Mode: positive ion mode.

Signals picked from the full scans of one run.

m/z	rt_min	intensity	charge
847.473	13.79	5.4e1	-
803.483	13.79	5.2e1	1
711.450	13.79	4.8e1	1
101.965	13.79	4.5e1	-
896.271	13.79	3.7e1	-
631.390	13.80	6.5e1	-
749.326	13.80	6.1e1	1
717.400	13.80	5.9e1	-
797.341	13.80	5.2e1	-
543.362	13.80	5.1e1	-
785.472	13.80	5.0e1	-
753.288	13.80	4.1e1	-
765.401	13.80	3.4e1	-
618.417	13.81	1.0e2	1
317.206	13.81	7.6e1	-
625.439	13.81	6.3e1	1
801.466	13.81	6.1e1	-
583.406	13.81	5.1e1	-
754.479	13.81	5.1e1	-
117.959	13.81	5.0e1	-
527.373	13.81	3.6e1	-
843.475	13.82	6.8e1	-
650.409	13.82	5.2e1	-
186.982	13.82	3.8e1	-
632.398	13.83	6.0e1	-
665.398	13.83	5.9e1	-
635.419	13.83	5.5e1	-
245.879	13.83	5.1e1	-
280.260	13.83	4.1e1	-
399.252	13.84	5.7e1	-
365.238	13.84	3.7e1	-
177.052	13.84	7.6e1	-
573.388	13.84	5.4e1	1
653.262	13.84	4.2e1	-
140.975	13.84	3.2e1	-
399.243	13.85	6.1e1	-
186.980	13.85	3.6e1	-
382.242	13.85	3.5e1	-
775.425	13.85	3.5e1	-
392.264	13.89	4.1e1	-
501.345	13.89	3.9e1	-
355.278	13.89	3.2e1	-
665.386	13.90	5.4e1	-
514.242	13.90	4.2e1	-
671.281	13.92	1.2e2	-
670.283	13.92	7.6e1	-
140.993	13.92	5.2e1	-
673.427	13.92	4.5e1	-
719.432	13.92	4.2e1	-
397.169	13.92	3.9e1	-
759.432	13.93	9.3e1	-
575.389	13.93	9.2e1	-
487.345	13.93	5.4e1	-
871.551	13.93	5.3e1	-
446.203	13.93	4.9e1	2
658.483	13.93	4.4e1	-
632.395	13.94	6.0e1	-
614.475	13.94	4.5e1	-
1002.601	13.94	4.1e1	-
891.459	13.94	3.7e1	-
444.183	13.94	3.7e1	-
557.378	13.95	9.9e1	-
182.960	13.95	8.6e1	-
657.459	13.95	6.6e1	1
632.406	13.95	6.0e1	-
837.433	13.95	3.5e1	-
381.242	13.95	3.3e1	-
703.288	13.95	7.1e1	-
149.933	13.95	6.8e1	-
317.202	13.95	6.6e1	1
638.272	13.95	4.1e1	-
732.553	13.95	3.3e1	-
673.279	13.96	6.2e1	-
669.272	13.96	5.5e1	-
419.199	13.96	5.0e1	2
624.378	13.96	4.6e1	-
898.581	13.96	3.8e1	-
613.473	13.96	3.7e1	-
752.495	13.97	9.6e1	-
843.480	13.97	7.4e1	-
754.472	13.97	6.6e1	-
514.352	13.97	6.2e1	-
543.358	13.97	5.3e1	-
731.375	13.97	4.9e1	-
641.436	13.97	4.0e1	-
860.492	13.97	3.9e1	-
555.364	13.97	3.4e1	-
870.551	13.98	9.8e1	-
843.465	13.98	6.5e1	-
653.287	13.98	5.8e1	-
881.417	13.98	4.7e1	-
688.286	13.98	4.4e1	-
844.438	13.99	5.7e1	-
490.221	13.99	5.5e1	-
307.219	13.99	5.1e1	-
426.193	13.99	4.8e1	-
823.924	13.99	4.3e1	-
773.392	13.99	3.9e1	-
923.512	13.99	3.6e1	-
963.519	14.00	7.9e1	1
